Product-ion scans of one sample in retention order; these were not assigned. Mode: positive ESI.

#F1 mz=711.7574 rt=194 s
mz,Abundance
87.0394,1926
89.0543,6182
124.0792,2172
133.0830,8931
155.0952,4973
166.0861,2189
168.1053,2084
177.1114,10000
188.1016,2241
199.1259,2698
221.1384,7251
232.1279,1891
243.1492,2908
265.1593,2365

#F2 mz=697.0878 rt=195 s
mz,Abundance
89.0551,4343
102.0636,2896
124.0782,4580
133.0812,10000
144.0742,3064
146.0910,4175
155.0963,3164
166.0873,4412
177.1108,9932
199.1228,7979
221.1400,2827
265.1676,2693
485.2802,2593
501.2382,3164

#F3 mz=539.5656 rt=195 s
mz,Abundance
89.0542,10000
102.0652,3354
124.0781,5205
133.0830,9912
144.0766,2986
146.0886,2360
155.0972,2308
166.0880,4680
168.1045,2896
177.1108,8174
188.0988,3291
221.1362,3826
537.2879,3711
537.3307,2654

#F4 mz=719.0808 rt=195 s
mz,Abundance
89.0557,4763
124.0753,1396
133.0828,4054
177.1138,2906
188.1031,2562
199.1243,1625
221.1384,2294
243.1464,2123
298.1708,1759
375.2257,1435
716.7249,2773
717.0710,3193
717.4263,2180
719.0769,10000

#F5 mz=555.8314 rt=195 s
mz,Abundance
80.0488,1566
89.0547,7725
102.0635,4036
124.0781,4402
133.0830,10000
144.0739,1020
146.0913,3159
155.0968,3708
166.0889,1104
168.1056,1353
177.1106,7886
188.1023,783
199.1250,2146
221.1388,3008

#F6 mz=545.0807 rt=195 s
mz,Abundance
80.0495,1604
89.0553,5688
102.0636,3762
124.0769,4954
133.0828,10000
146.0908,3889
155.0981,3123
166.0867,1329
168.1078,1088
177.1109,6064
199.1257,1283
221.1354,2240
233.0792,1311
337.1043,6646

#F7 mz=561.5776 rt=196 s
mz,Abundance
80.0490,1732
89.0546,10000
102.0647,1849
124.0759,3962
133.0823,6689
144.0748,2900
146.0912,2502
166.0863,4697
177.1106,7407
188.1030,3599
190.1190,1931
210.1159,2756
221.1370,2140
232.1294,1804

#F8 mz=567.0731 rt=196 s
mz,Abundance
80.0493,1209
89.0546,5259
102.0632,2378
124.0766,3379
133.0828,10000
146.0921,2131
155.0964,2100
166.0889,1006
168.1049,1313
177.1101,5884
188.1002,1206
199.1253,1440
221.1364,2800
567.0651,1997

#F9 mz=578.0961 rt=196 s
mz,Abundance
80.0496,1782
87.0390,1462
89.0548,7129
102.0635,3394
124.0772,3972
133.0827,10000
146.0915,3411
155.0970,3750
166.0883,1674
168.1053,1742
177.1109,8110
199.1233,1970
221.1382,3499
243.1507,1450

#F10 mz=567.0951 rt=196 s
mz,Abundance
87.0391,1412
89.0548,6138
102.0637,2343
124.0770,3870
133.0829,10000
146.0910,2781
155.0965,2812
166.0897,1348
168.1054,1816
177.1102,7471
199.1248,1646
221.1385,2484
337.1037,2036
565.3662,1123

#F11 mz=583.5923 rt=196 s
mz,Abundance
80.0506,2456
89.0549,8726
102.0636,4170
124.0774,3862
133.0825,10000
144.0719,3020
146.0919,3647
155.0973,2076
166.0892,4614
177.1102,7031
188.1006,4368
210.1156,2456
232.1293,3589
581.3661,2737

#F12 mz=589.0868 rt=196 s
mz,Abundance
80.0490,1818
89.0554,5928
102.0634,2346
124.0774,4143
133.0830,10000
144.0738,2087
146.0912,3188
155.0975,3174
166.0897,1624
168.1057,1571
177.1109,6509
199.1235,1630
221.1366,3232
589.0780,2781

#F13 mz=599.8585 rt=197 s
mz,Abundance
80.0497,1711
87.0396,1348
89.0552,6816
102.0629,2305
124.0780,3079
133.0827,10000
146.0919,3152
155.0962,2712
166.0891,1310
168.1039,1729
177.1109,7563
199.1239,3689
221.1375,2598
243.1516,1718

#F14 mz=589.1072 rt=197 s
mz,Abundance
89.0544,7129
102.0639,2546
124.0774,2646
133.0827,10000
144.0746,1593
146.0910,2820
155.0977,2203
168.1062,1890
177.1102,8535
188.1018,2128
199.1247,1913
221.1378,3005
265.1627,1151
587.3204,1110

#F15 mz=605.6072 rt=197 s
mz,Abundance
80.0491,2334
87.0396,3369
89.0554,8584
102.0631,3752
124.0778,4363
133.0830,10000
144.0748,3660
155.0965,2886
166.0877,4846
177.1108,8032
188.1023,4797
199.1213,2394
210.1160,3269
221.1377,4321

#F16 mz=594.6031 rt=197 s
mz,Abundance
89.0548,5117
102.0626,1907
124.0776,3545
133.0827,10000
144.0751,1803
146.0925,3398
155.0977,4570
166.0865,2031
177.1099,6353
188.1013,2673
199.1250,2571
210.1154,2177
221.1402,2456
365.1336,2581

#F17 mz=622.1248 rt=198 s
mz,Abundance
89.0549,8687
102.0635,2799
124.0773,5519
133.0827,10000
144.0744,1632
146.0909,3221
155.0970,4300
166.0884,1396
168.1047,1758
177.1103,8611
188.1010,1453
199.1244,3553
221.1374,3609
540.0059,2589

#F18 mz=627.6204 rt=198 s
mz,Abundance
89.0551,7134
117.0882,1578
124.0775,3420
133.0830,10000
144.0744,2568
155.0995,2024
166.0877,3530
177.1105,7334
188.1025,2059
210.1163,2323
221.1392,3130
232.1318,1670
265.1655,1660
624.0355,3123

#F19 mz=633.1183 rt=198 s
mz,Abundance
80.0498,1570
89.0548,7261
102.0628,3210
124.0770,3601
133.0826,10000
146.0916,1874
155.0956,4353
166.0888,1382
168.1053,2362
177.1109,8022
188.1005,1570
199.1237,2542
221.1375,3970
243.1513,1611

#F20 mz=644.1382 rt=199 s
mz,Abundance
87.0396,1411
89.0546,5928
102.0632,3416
124.0773,4150
133.0832,10000
144.0732,1370
146.0910,3286
155.0966,3933
166.0896,1328
168.1048,3181
177.1100,9717
199.1262,2698
221.1371,3486
243.1509,1364

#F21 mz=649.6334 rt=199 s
mz,Abundance
89.0554,7158
102.0639,1992
124.0769,2729
133.0820,9473
144.0758,2729
166.0889,1796
177.1104,5659
188.1031,2350
199.1211,1907
221.1368,3000
265.1756,1882
337.1022,10000
338.1108,2227
411.1622,4219

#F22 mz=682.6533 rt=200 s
mz,Abundance
80.0483,1846
89.0550,5659
102.0630,2866
124.0788,2031
133.0830,10000
144.0757,3484
146.0929,2681
155.0975,2319
177.1121,5073
188.1014,3123
210.1161,2505
221.1361,3401
232.1267,1804
365.1356,3103

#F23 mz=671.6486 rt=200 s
mz,Abundance
89.0546,7109
102.0641,3000
124.0769,2920
133.0820,10000
144.0725,2729
146.0923,2230
155.0983,2568
166.0875,5337
177.1111,5552
188.1020,2974
199.1227,2000
210.1152,2284
221.1370,3918
232.1298,1852

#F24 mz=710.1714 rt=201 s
mz,Abundance
89.0552,8457
124.0788,3716
133.0829,10000
146.0916,3538
155.0969,4204
166.0899,2002
168.1060,2152
177.1103,9604
188.1002,2659
190.1200,1923
199.1232,3181
221.1379,4290
243.1524,4231
265.1643,1952

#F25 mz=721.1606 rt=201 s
mz,Abundance
89.0556,5479
102.0617,1569
117.0885,1537
124.0756,2803
133.0836,10000
144.0753,1879
146.0932,1815
155.0969,2539
166.0911,1840
177.1108,7617
199.1252,3120
221.1357,3479
243.1501,1768
721.1514,4434

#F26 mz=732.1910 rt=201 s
mz,Abundance
89.0559,7383
117.0889,1992
124.0768,3325
133.0823,10000
144.0743,1805
146.0910,2277
155.0964,2399
177.1106,7090
190.1192,1895
199.1252,3154
221.1371,5474
243.1511,3333
265.1652,3838
730.6757,2163

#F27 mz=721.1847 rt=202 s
mz,Abundance
89.0547,5757
102.0614,4192
124.0772,2400
133.0828,10000
134.0862,2505
144.0744,1791
146.0913,2417
155.0950,2817
168.1045,2052
177.1103,6191
188.1023,1982
221.1404,4382
243.1479,2052
265.1630,3164

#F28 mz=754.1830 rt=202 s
mz,Abundance
89.0548,6030
124.0772,2988
133.0826,10000
144.0740,1838
146.0918,2124
155.0944,3040
177.1108,6030
199.1216,2671
221.1354,5522
243.1504,1890
254.1390,1797
265.1651,2368
752.6723,2595
754.1800,3401

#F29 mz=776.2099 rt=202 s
mz,Abundance
89.0546,5527
102.0624,1631
117.0885,1669
133.0834,10000
155.0982,2749
166.0878,1815
177.1112,5347
190.1196,1409
199.1270,2167
221.1369,2649
243.1505,2527
443.1917,2274
444.2068,1385
774.6929,1984

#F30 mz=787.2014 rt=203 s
mz,Abundance
89.0544,5991
124.0762,3037
133.0827,10000
146.0924,1910
155.0966,2798
166.0874,2522
177.1100,8872
190.1169,1989
199.1246,2100
221.1373,5317
243.1477,2505
265.1646,3159
785.7003,2452
787.1963,6826

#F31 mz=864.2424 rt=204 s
mz,Abundance
89.0559,2595
102.0633,888
117.0878,1090
133.0836,3313
144.0736,774
146.0905,909
166.0879,1017
177.1097,2004
199.1244,898
221.1389,2097
243.1524,1147
265.1601,805
862.4927,878
864.2401,10000

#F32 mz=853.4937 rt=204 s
mz,Abundance
89.0568,2764
124.0759,1842
133.0823,8789
155.0958,1796
177.1088,6055
199.1239,2186
210.1156,1591
221.1366,3721
232.1277,1508
243.1526,1600
265.1624,1572
851.7370,2140
851.9893,2205
853.4871,10000

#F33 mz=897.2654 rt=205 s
mz,Abundance
87.0394,759
89.0545,2639
117.0878,1365
124.0758,1163
133.0833,5371
168.1045,882
177.1107,4109
199.1232,743
221.1354,1578
232.1302,1036
243.1521,941
265.1660,934
895.5085,957
897.2599,10000

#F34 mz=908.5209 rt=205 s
mz,Abundance
89.0555,2514
117.0872,818
133.0831,3750
146.0903,813
175.0938,714
177.1107,2850
188.1017,884
190.1221,769
210.1183,834
221.1366,1768
243.1496,900
309.1859,703
906.7732,2202
908.5200,10000

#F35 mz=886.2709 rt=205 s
mz,Abundance
89.0565,6479
117.0874,2605
124.0780,3945
133.0813,10000
168.1067,2089
175.0917,1714
177.1112,7135
221.1350,3332
235.7922,2911
243.1506,4530
276.1552,1807
309.1935,2933
355.2262,1643
884.7706,2418

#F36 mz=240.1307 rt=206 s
mz,Abundance
105.0295,2438
117.0873,1204
123.0415,227
163.0733,10000
164.0769,750

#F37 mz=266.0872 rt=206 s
mz,Abundance
80.0490,1364
81.0264,1515
105.0274,5869
109.0630,1250
135.0796,1439
163.0717,3901
182.9702,2424
207.0342,1628
207.9996,1439
212.9798,2500
229.9954,1061
235.0052,2500
241.0181,1326
253.0183,10000

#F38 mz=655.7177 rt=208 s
mz,Abundance
89.0554,6826
102.0640,3945
124.0771,3833
133.0826,10000
144.0747,1691
146.0918,3403
155.0988,1857
166.0881,1755
168.1049,1857
177.1107,7944
188.1012,3188
210.1170,1760
221.1378,3547
232.1301,1583

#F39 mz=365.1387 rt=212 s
mz,Abundance
105.0288,487
155.0681,307
164.0285,232
204.1504,247
223.0627,247
235.9703,225
243.0999,285
249.0419,232
273.1903,495
285.0963,225
305.1717,285
323.0697,232
363.2017,435
365.1356,10000

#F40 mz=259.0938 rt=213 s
mz,Abundance
137.0526,154
259.0929,10000

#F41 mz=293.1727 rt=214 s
mz,Abundance
93.0581,1069
94.0689,1315
123.0387,5645
134.1019,1343
163.1134,1178
177.0812,1041
183.1045,1671
193.1057,986
229.0790,1041
235.1299,5425
275.2007,2000
285.0819,1205
291.1949,1178
293.1722,10000

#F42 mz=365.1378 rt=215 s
mz,Abundance
149.0591,153
164.9782,193
212.1075,182
239.1539,340
240.0733,217
265.0977,381
273.0203,153
302.9898,188
313.1298,164
319.1275,205
334.0960,147
347.1967,170
363.2112,1842
365.1364,10000

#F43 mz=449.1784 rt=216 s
mz,Abundance
133.0637,515
190.0939,293
193.1213,422
227.1269,328
233.0768,498
239.1228,211
241.1438,398
297.1364,293
333.0927,322
412.2496,340
447.1908,340
447.2328,422
447.2800,732
449.1790,10000

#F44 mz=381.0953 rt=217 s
mz,Abundance
149.0593,742
152.0759,615
195.0970,931
233.0769,3108
234.0791,742
240.1655,757
248.1454,489
278.1635,615
321.2361,552
357.0013,583
361.2403,521
379.1794,1120
379.2144,694
381.0936,10000

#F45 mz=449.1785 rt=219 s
mz,Abundance
89.0544,1816
149.0214,3484
149.0574,10000
150.0586,743
193.0846,2084
237.0732,475
281.0947,293
319.1580,288
341.1020,460
359.1733,233
447.1954,273
447.2383,399
447.2762,516
449.1766,7783

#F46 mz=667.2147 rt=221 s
mz,Abundance
149.0529,255
151.0927,243
221.1197,249
337.1052,6567
337.2047,461
338.1078,1035
353.1011,10000
354.1047,2286
355.1037,928
365.1292,268
609.2591,330
664.3625,330
665.3539,368
665.4478,274

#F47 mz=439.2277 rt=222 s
mz,Abundance
107.0358,956
139.1056,1164
246.1508,811
294.1180,1642
299.1363,707
307.1479,853
312.1242,1248
333.6557,748
337.1172,728
421.2566,790
437.1547,1621
437.2286,2849
437.2663,2683
439.2313,10000

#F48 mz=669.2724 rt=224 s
mz,Abundance
169.0962,206
227.1383,218
337.1043,4980
337.2007,320
338.1067,1202
353.0993,4084
354.1046,831
489.2161,558
490.2148,199
549.2278,1033
550.2363,429
609.2516,2058
610.2537,875
669.2740,10000

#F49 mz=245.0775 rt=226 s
mz,Abundance
105.0307,916
115.9650,610
123.0667,678
147.0358,881
191.1391,678
192.1088,983
193.1394,542
199.1635,916
215.1200,1254
221.0846,1085
226.0930,983
234.1158,1119
235.0770,712
245.0773,10000

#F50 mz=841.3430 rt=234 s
mz,Abundance
221.1276,287
233.1519,337
419.2802,256
495.2291,312
543.2546,300
661.2866,400
661.3196,393
721.3069,818
781.3273,2317
782.3335,775
783.3285,344
812.3394,281
839.4466,406
841.3453,10000

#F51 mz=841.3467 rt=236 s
mz,Abundance
221.1349,106
279.1721,79
339.1956,136
481.2259,187
541.2460,102
601.2585,247
721.3027,475
722.3067,174
764.3025,95
781.3275,1277
782.3267,681
783.3270,133
839.3419,133
841.3467,10000

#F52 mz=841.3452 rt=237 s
mz,Abundance
279.1726,175
379.1773,155
399.2172,104
421.1941,98
541.2501,167
601.2592,332
661.2788,155
721.3036,667
722.3038,244
737.2202,110
781.3223,1680
782.3268,702
783.3221,167
841.3465,10000

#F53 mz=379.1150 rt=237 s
mz,Abundance
166.1193,765
216.0089,719
259.0956,696
265.1424,2483
273.1594,696
322.2258,859
335.1569,1276
337.2414,812
340.9316,765
358.9946,696
359.1390,765
377.1952,1577
377.2390,2089
379.1148,10000

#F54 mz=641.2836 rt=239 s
mz,Abundance
149.0574,670
245.0672,670
263.0819,684
330.3059,955
337.1034,627
397.1472,612
397.2244,555
453.1807,3347
456.2377,869
457.2441,555
471.1896,2166
638.3784,598
639.3314,741
641.2868,10000

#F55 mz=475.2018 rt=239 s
mz,Abundance
89.0548,2632
149.0226,2281
149.0597,2245
163.0732,10000
261.1078,2597
262.1113,1508
275.1232,4070
317.1362,4280
321.1468,3157
355.1747,3508
415.1921,4386
423.2639,1298
473.2736,2805
473.3082,2245

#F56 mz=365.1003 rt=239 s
mz,Abundance
85.0584,214
90.0869,755
162.9739,402
175.0791,220
180.9886,245
185.1148,402
221.0819,214
227.9213,220
233.0841,239
237.0502,490
249.2072,295
306.7401,472
363.3036,252
365.1030,10000

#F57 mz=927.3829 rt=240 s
mz,Abundance
147.0770,233
365.2102,322
366.2122,144
567.2806,206
627.2762,247
689.2905,171
711.3958,157
747.3276,206
807.3372,438
808.3380,298
867.3610,1610
868.3700,640
869.3799,168
927.3806,10000

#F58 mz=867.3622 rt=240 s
mz,Abundance
268.2576,380
371.3288,273
437.1900,353
438.2023,289
453.1637,696
507.2339,343
508.2428,289
687.3129,439
747.3273,332
748.3119,262
807.3401,1752
808.3419,407
863.5255,327
867.3615,10000

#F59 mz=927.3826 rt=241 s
mz,Abundance
268.2611,169
365.2077,191
425.2349,183
437.1945,167
567.2613,194
627.2748,142
687.2971,125
747.3243,233
807.3437,735
808.3430,173
867.3585,1770
868.3668,440
869.3603,146
927.3817,10000

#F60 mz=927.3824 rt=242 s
mz,Abundance
305.1873,141
425.2348,176
567.2521,183
627.2855,228
628.2751,176
687.3052,148
747.3133,159
807.3372,493
808.3438,216
867.3641,1887
868.3658,439
869.3668,263
870.3680,148
927.3812,10000

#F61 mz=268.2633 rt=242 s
mz,Abundance
109.0605,294
111.0782,253
128.0296,415
164.9713,304
172.0537,314
198.1059,263
203.0996,304
205.2185,294
209.1192,294
215.0178,506
223.1649,425
251.0295,283
251.1617,304
268.2636,10000

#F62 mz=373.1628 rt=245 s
mz,Abundance
93.0645,749
149.0599,863
222.0993,603
259.2093,668
268.2288,847
268.2647,5132
269.2647,1287
277.2121,977
287.9913,537
330.9774,635
344.1952,603
352.6930,554
371.2829,1238
373.1612,10000

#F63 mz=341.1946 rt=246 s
mz,Abundance
93.0638,365
105.0295,1471
125.0891,365
155.0880,352
163.0736,3840
167.0232,391
169.1237,391
262.2558,443
285.1302,729
318.1407,430
339.1117,781
339.1931,690
339.2507,1654
341.1951,10000

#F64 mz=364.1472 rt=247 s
mz,Abundance
123.0426,5925
123.1108,5925
163.0748,4815
166.1333,6484
175.1043,4445
185.0926,5555
229.9408,4815
237.1064,10000
270.3042,7225
277.1520,6295
323.1220,5000
341.1159,7780
362.1519,6295
362.3036,8335

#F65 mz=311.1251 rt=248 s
mz,Abundance
131.0431,1027
137.0916,1094
142.9346,1818
149.0609,926
227.0670,1835
249.2225,2104
275.1926,657
277.2192,1027
293.2007,977
294.2251,775
295.2325,1111
309.1771,657
309.2131,1044
311.1262,10000

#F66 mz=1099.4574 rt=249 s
mz,Abundance
581.3185,165
624.6586,148
679.3156,142
690.2215,138
717.3523,159
944.9326,236
979.4250,202
1039.3131,162
1039.4357,729
1040.4357,398
1041.4479,273
1095.5082,236
1096.4948,243
1099.4589,10000

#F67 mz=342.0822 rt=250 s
mz,Abundance
105.0295,10000
149.0571,9697
150.0605,1309
163.0734,833
200.9822,595
212.9825,900
220.9871,619
238.9989,1772
265.0163,1549
281.0314,802
283.0255,7749
284.0294,884
285.0261,1226
342.0824,1110

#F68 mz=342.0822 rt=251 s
mz,Abundance
105.0295,8232
106.0338,532
149.0572,10000
150.0628,928
163.0730,978
239.0002,1635
265.0119,1500
267.0187,605
281.0295,796
283.0263,6982
284.0280,1027
285.0248,648
340.1108,759
342.0820,1418

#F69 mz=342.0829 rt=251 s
mz,Abundance
105.0291,9478
149.0575,9111
150.0600,654
163.0723,1545
182.9739,614
238.9990,1482
265.0136,1775
267.0155,1072
281.0312,659
283.0257,10000
284.0308,1080
285.0285,1284
340.1136,602
342.0814,1249

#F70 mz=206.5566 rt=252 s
mz,Abundance
81.0626,801
104.9953,777
105.0291,10000
106.0305,777
147.1133,461
160.9881,437
165.9668,631
177.0292,534
182.9722,1238
184.0007,874
195.0479,3811
196.0498,656
197.0101,1724
204.0496,728

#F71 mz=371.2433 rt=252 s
mz,Abundance
81.0631,988
97.0975,911
125.0926,1215
127.1091,1393
149.0577,4836
171.0975,1417
181.0470,911
189.1122,2178
227.1222,1140
263.0767,1190
268.2591,1114
301.1059,988
350.1754,1266
371.2469,10000

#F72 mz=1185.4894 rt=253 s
mz,Abundance
504.2961,104
555.2416,84
656.1167,69
873.1834,67
885.3840,73
945.3721,67
1005.4562,117
1065.4615,232
1066.3379,65
1066.4463,73
1125.4696,499
1126.4661,211
1127.4814,255
1185.4923,10000

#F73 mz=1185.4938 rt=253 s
mz,Abundance
259.1459,89
885.3816,144
886.3890,96
945.4014,168
1005.4418,113
1006.4305,180
1065.4398,280
1066.4601,227
1067.4738,98
1125.4697,560
1126.4849,338
1127.4790,123
1146.5973,83
1185.4926,10000

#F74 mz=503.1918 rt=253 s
mz,Abundance
105.0299,1176
149.0573,10000
150.0601,1119
193.0838,1215
293.1023,1112
337.1290,1195
338.1308,407
486.3353,220
501.3221,347

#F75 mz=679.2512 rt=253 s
mz,Abundance
149.0554,432
166.0880,364
245.1291,204
337.1065,6675
338.1064,1222
339.1092,242
362.1960,349
363.1194,611
365.1369,10000
365.2271,315
366.1365,2419
367.1503,344
677.1934,325
677.4447,941

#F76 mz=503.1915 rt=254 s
mz,Abundance
105.0314,525
149.0566,10000
150.0585,858
193.0834,1377
194.0873,1029
262.1121,225
293.0950,1056
337.1300,1222
343.2353,230
345.1927,225
389.2015,434
500.3119,263
501.2875,498
501.3303,471

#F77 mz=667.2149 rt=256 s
mz,Abundance
133.0838,229
337.1050,10000
337.2333,212
338.1085,2120
339.1107,232
339.2502,500
353.1002,1176
373.2263,299

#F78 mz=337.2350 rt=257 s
mz,Abundance
335.2151,1060
337.2353,10000

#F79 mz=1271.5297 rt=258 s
mz,Abundance
649.8149,83
843.3680,80
916.4415,80
971.4347,117
1048.8444,83
1091.4727,157
1151.4741,104
1151.5476,104
1211.5166,320
1212.5002,85
1244.5725,85
1252.7992,93
1269.1622,80
1271.5288,10000

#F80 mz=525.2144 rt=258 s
mz,Abundance
143.1099,316
251.1197,222
261.1124,316
298.1138,251
305.0989,1098
397.2374,199
403.1719,368
409.1230,584
410.1212,239
522.5300,222
522.5925,234
523.1603,479
523.3268,473
525.2084,10000

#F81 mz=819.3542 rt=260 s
mz,Abundance
204.1524,647
337.1021,853
401.1989,912
423.8069,618
503.2596,588
504.5795,618
505.3145,1132
519.2511,632
699.3261,676
757.2889,603
759.3258,2133
799.4189,588
815.9916,1044
819.3535,10000

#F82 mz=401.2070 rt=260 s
mz,Abundance
125.0923,354
149.0588,328
163.0700,544
173.0992,285
271.0686,579
282.2809,855
345.1507,622
347.1746,337
362.1895,380
368.0038,371
377.0053,449
399.2323,475
399.3028,518
401.2062,10000

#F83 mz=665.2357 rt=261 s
mz,Abundance
133.0845,203
221.1369,276
333.2007,261
337.1057,7480
338.1092,1914
351.1210,10000
352.1240,2732
353.1286,476
357.1412,215
663.3322,215
663.4351,485

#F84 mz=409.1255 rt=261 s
mz,Abundance
163.0635,662
163.1100,662
164.0722,812
191.1034,641
213.0828,854
214.9691,833
327.2507,4187
328.2649,1196
329.1969,919
343.2078,641
405.1633,662
407.1512,1324
407.2057,1047
409.1264,10000

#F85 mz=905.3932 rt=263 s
mz,Abundance
217.1058,415
291.2043,510
357.1494,415
386.4714,498
593.3629,534
633.2608,546
645.0187,427
754.6790,451
785.3413,688
800.1894,427
845.3734,1388
889.4032,439
903.4632,593
905.3918,10000

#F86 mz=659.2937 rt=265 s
mz,Abundance
117.0845,432
146.0913,939
147.0988,449
177.1073,540
227.1985,565
253.2156,465
337.1055,1902
338.1099,606
345.1802,10000
346.1845,1686
365.1386,457
656.3721,905
657.3655,914
657.4146,615

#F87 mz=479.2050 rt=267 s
mz,Abundance
170.0868,327
191.1344,299
204.0638,309
246.1462,281
305.0742,356
320.1989,290
323.1661,290
327.6604,309
345.1818,505
374.1376,309
476.2739,486
477.1725,356
477.3146,889
479.2068,10000

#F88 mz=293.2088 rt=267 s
mz,Abundance
93.0581,751
105.0286,721
164.1084,871
193.1278,901
220.0952,721
225.1339,991
237.1060,751
248.1002,811
249.1269,901
250.9693,721
272.1223,1081
285.0680,1231
291.1572,1051
293.2060,10000

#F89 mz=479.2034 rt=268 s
mz,Abundance
162.1339,710
183.1057,667
293.1415,602
299.2054,946
313.0529,753
331.2623,602
348.1094,602
365.1385,839
464.9621,774
477.1076,645
477.2456,1592
477.2801,1527
477.3263,1118
479.2025,10000

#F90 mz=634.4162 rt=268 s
mz,Abundance
89.0586,459
133.0828,671
143.0863,383
144.0724,395
154.0832,978
163.0725,406
365.1368,10000
366.1416,2969
454.3555,1843
455.3568,1237
472.3715,489
631.3597,436
632.3742,730
632.8741,554

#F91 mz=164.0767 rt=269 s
mz,Abundance
105.0297,10000
106.0325,1450
164.0760,3508

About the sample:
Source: Homo sapiens
Instrument: maXis
Material: skin
Clinical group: healthy
Dataset: DrugMetabolism
